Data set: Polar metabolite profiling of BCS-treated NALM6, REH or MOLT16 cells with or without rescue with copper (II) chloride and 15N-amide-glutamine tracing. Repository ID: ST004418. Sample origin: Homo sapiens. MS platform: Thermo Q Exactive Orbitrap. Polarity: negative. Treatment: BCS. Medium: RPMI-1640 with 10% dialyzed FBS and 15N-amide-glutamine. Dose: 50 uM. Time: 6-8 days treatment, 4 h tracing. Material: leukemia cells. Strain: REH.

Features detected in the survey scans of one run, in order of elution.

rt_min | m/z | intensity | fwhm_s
11.94 | 202.943 | 4.4e5 | 13
11.94 | 200.954 | 3.1e5 | 12
11.94 | 185.988 | 2.6e5 | 33
11.94 | 277.018 | 2.6e5 | 17
11.94 | 376.895 | 2.5e5 | 12
11.94 | 323.007 | 2.2e5 | 11
11.94 | 149.956 | 1.7e5 | 12
11.94 | 144.947 | 1.6e5 | 16
11.94 | 454.078 | 1.4e5 | 13
11.96 | 273.007 | 4.5e5 | 9
11.97 | 110.972 | 6.5e5 | 16
11.97 | 588.077 | 2.2e5 | 12
11.97 | 322.023 | 1.9e5 | 15
11.97 | 263.053 | 1.8e5 | 13
11.97 | 215.057 | 1.7e5 | 16
11.99 | 510.958 | 2.9e5 | 4
11.99 | 200.967 | 5.8e5 | 16
11.99 | 452.084 | 4.2e5 | 13
11.99 | 304.013 | 4.1e5 | 13
11.99 | 292.068 | 3.4e5 | 15
11.99 | 320.991 | 3.1e5 | 12
11.99 | 155.037 | 1.8e5 | 13
11.99 | 225.539 | 1.8e5 | 13
12.01 | 432.986 | 1.6e5 | 12
12.02 | 209.977 | 3.0e5 | 15
12.02 | 289.002 | 2.8e5 | 15
12.02 | 319.985 | 2.2e5 | 16
12.02 | 270.993 | 1.9e5 | 21
12.04 | 288.950 | 9.8e5 | 15
12.04 | 287.954 | 2.9e5 | 12
12.04 | 270.940 | 2.4e5 | 16
12.04 | 309.047 | 1.8e5 | 24
12.04 | 210.973 | 1.3e6 | 15
12.04 | 96.960 | 8.0e5 | 9
12.04 | 283.265 | 3.9e5 | 234
12.04 | 247.058 | 2.4e5 | 14
12.04 | 203.021 | 1.7e5 | 15
12.04 | 366.928 | 1.6e5 | 14
12.04 | 229.047 | 1.5e5 | 12
12.07 | 265.021 | 4.4e5 | 12
12.07 | 113.026 | 1.9e5 | 63
12.07 | 538.088 | 1.6e5 | 10
12.09 | 138.988 | 9.3e5 | 6
12.09 | 673.156 | 6.7e5 | 17
12.09 | 229.987 | 5.9e5 | 3
12.09 | 396.971 | 5.6e5 | 6
12.09 | 397.964 | 5.2e5 | 3
12.09 | 510.958 | 3.8e5 | 4
12.09 | 350.976 | 3.6e5 | 3
12.09 | 276.988 | 3.5e5 | 3
12.09 | 394.939 | 2.7e5 | 3
12.09 | 275.019 | 2.5e5 | 12
12.09 | 394.993 | 2.3e5 | 3
12.09 | 197.978 | 2.2e5 | 15
12.09 | 261.073 | 2.2e5 | 14
12.09 | 492.933 | 2.1e5 | 3
12.09 | 78.959 | 1.8e5 | 18
12.09 | 394.987 | 1.7e5 | 6
12.09 | 605.004 | 1.6e5 | 4
12.12 | 320.063 | 3.9e5 | 22
12.14 | 409.044 | 7.7e5 | 40
12.14 | 595.925 | 1.9e5 | 11
12.16 | 492.934 | 1.9e5 | 3
12.17 | 96.960 | 1.8e6 | 14
12.17 | 235.011 | 9.9e5 | 13
12.17 | 118.944 | 1.9e5 | 14
12.19 | 252.461 | 8.6e5 | 15
12.19 | 390.983 | 5.4e5 | 17
12.19 | 403.993 | 3.9e5 | 16
12.19 | 251.963 | 3.2e5 | 15
12.19 | 272.042 | 1.9e5 | 14
12.19 | 389.986 | 1.4e5 | 21
12.21 | 504.932 | 6.0e5 | 14
12.22 | 482.963 | 1.7e6 | 15
12.22 | 505.928 | 1.6e6 | 15
12.22 | 186.006 | 1.0e6 | 15
12.22 | 485.072 | 4.6e5 | 21
12.22 | 231.016 | 3.8e5 | 14
12.22 | 142.016 | 3.8e5 | 20
12.22 | 473.975 | 3.1e5 | 14
12.22 | 442.018 | 2.6e5 | 14
12.22 | 392.905 | 2.0e5 | 15
12.22 | 304.983 | 1.7e5 | 12
12.22 | 440.050 | 1.5e5 | 12
12.24 | 365.037 | 3.7e5 | 17
12.24 | 174.042 | 2.5e5 | 14
12.24 | 318.047 | 2.4e5 | 30
12.24 | 252.962 | 2.2e5 | 15
12.24 | 316.032 | 2.1e5 | 15
12.24 | 402.996 | 1.7e5 | 14
12.24 | 438.034 | 1.6e5 | 12
12.27 | 391.034 | 3.5e5 | 24
12.27 | 305.063 | 1.6e5 | 15
12.29 | 124.018 | 1.8e6 | 14
12.29 | 290.968 | 1.3e6 | 14
12.29 | 125.026 | 9.3e5 | 17
12.29 | 211.002 | 3.9e5 | 30
12.32 | 96.970 | 1.1e6 | 23
12.32 | 123.011 | 1.1e6 | 17
12.32 | 78.959 | 3.5e5 | 24
12.32 | 415.957 | 3.2e5 | 15
12.32 | 177.005 | 2.0e5 | 21
12.32 | 398.956 | 1.6e5 | 20
12.34 | 168.992 | 8.9e5 | 18
12.34 | 87.009 | 7.0e5 | 17
12.34 | 197.979 | 3.2e5 | 18
12.34 | 678.986 | 2.8e5 | 11
12.37 | 360.972 | 7.8e5 | 18
12.37 | 244.047 | 4.0e5 | 12
12.37 | 259.023 | 3.7e5 | 17
12.37 | 700.969 | 1.7e5 | 14
12.39 | 289.068 | 1.4e5 | 15
12.39 | 361.053 | 2.9e5 | 12
12.39 | 294.994 | 2.5e5 | 23
12.39 | 212.990 | 1.8e5 | 15
12.42 | 145.016 | 2.2e6 | 6
12.42 | 101.025 | 8.2e5 | 29
12.42 | 310.989 | 6.2e5 | 15
12.42 | 360.070 | 2.1e5 | 9
12.42 | 309.993 | 1.7e5 | 14
12.42 | 396.971 | 1.6e5 | 6
12.44 | 129.021 | 2.0e6 | 9
12.44 | 388.967 | 2.5e5 | 15
12.46 | 333.047 | 2.0e5 | 29
12.49 | 145.016 | 2.1e6 | 30
12.49 | 369.000 | 6.3e5 | 18
12.49 | 714.183 | 4.2e5 | 18
12.49 | 362.043 | 1.5e5 | 24
12.51 | 481.978 | 6.4e5 | 15
12.52 | 116.985 | 1.5e6 | 15
12.52 | 106.997 | 1.4e6 | 23
12.52 | 483.973 | 7.0e5 | 15
12.52 | 716.177 | 2.2e5 | 15
12.52 | 251.969 | 2.1e5 | 11
12.52 | 201.041 | 1.9e5 | 17
12.52 | 219.016 | 1.9e5 | 14
12.52 | 503.947 | 1.7e5 | 14
12.52 | 177.042 | 1.4e5 | 17
12.54 | 505.943 | 2.2e5 | 15
12.55 | 482.976 | 4.5e5 | 15
12.55 | 252.468 | 3.5e5 | 12
12.55 | 449.059 | 2.6e5 | 15
12.55 | 251.471 | 2.4e5 | 15
12.55 | 274.058 | 2.3e5 | 12
12.55 | 198.000 | 1.5e5 | 27
12.56 | 382.064 | 5.4e5 | 14
12.56 | 421.064 | 3.1e5 | 15
12.57 | 247.010 | 5.5e5 | 13
12.57 | 198.987 | 5.3e5 | 15
12.57 | 363.039 | 4.5e5 | 26
12.57 | 504.946 | 1.4e5 | 17
12.60 | 381.049 | 1.5e6 | 15
12.60 | 337.042 | 4.0e5 | 19
12.60 | 396.971 | 3.1e5 | 6
12.60 | 229.987 | 1.9e5 | 6
12.60 | 248.042 | 1.7e5 | 8
12.62 | 360.058 | 3.1e5 | 17
12.62 | 335.063 | 1.1e6 | 71
12.62 | 380.053 | 4.0e5 | 17
12.62 | 140.037 | 3.0e5 | 21
12.62 | 154.986 | 1.8e5 | 12
12.65 | 153.991 | 3.8e5 | 11
12.65 | 359.027 | 3.0e5 | 15
12.65 | 304.079 | 2.7e5 | 12
12.65 | 246.026 | 1.4e5 | 11
12.67 | 184.027 | 2.5e5 | 17
12.67 | 382.053 | 2.2e5 | 12
12.67 | 291.037 | 1.8e5 | 22
12.67 | 123.995 | 1.6e5 | 9
12.67 | 177.031 | 1.5e5 | 29
12.67 | 452.106 | 1.4e5 | 36
12.70 | 129.021 | 2.0e6 | 18
12.70 | 197.915 | 9.7e5 | 12
12.70 | 153.948 | 2.8e5 | 8
12.70 | 166.016 | 2.0e5 | 27
12.70 | 167.990 | 1.8e5 | 17
12.70 | 169.016 | 1.6e5 | 100
12.70 | 303.037 | 1.5e5 | 17
12.72 | 197.977 | 1.9e6 | 17
12.72 | 197.995 | 1.6e6 | 15
12.72 | 135.988 | 9.0e5 | 18
12.72 | 219.969 | 8.4e5 | 20
12.72 | 197.974 | 8.1e5 | 15
12.72 | 154.004 | 4.9e5 | 17
12.72 | 390.069 | 3.6e5 | 16
12.72 | 139.995 | 3.4e5 | 17
12.72 | 154.995 | 3.0e5 | 14
12.72 | 330.048 | 2.8e5 | 12
12.72 | 124.988 | 2.4e5 | 8
12.72 | 123.988 | 2.1e5 | 15
12.72 | 369.059 | 2.1e5 | 12
12.72 | 126.988 | 1.8e5 | 15
12.72 | 164.019 | 1.8e5 | 14
12.72 | 351.058 | 1.5e5 | 22
12.72 | 460.901 | 1.5e5 | 26
12.74 | 458.904 | 2.9e5 | 29
12.75 | 108.005 | 1.5e6 | 15
12.75 | 151.995 | 1.3e6 | 15
12.75 | 136.996 | 9.4e5 | 20
12.75 | 138.988 | 8.1e5 | 21
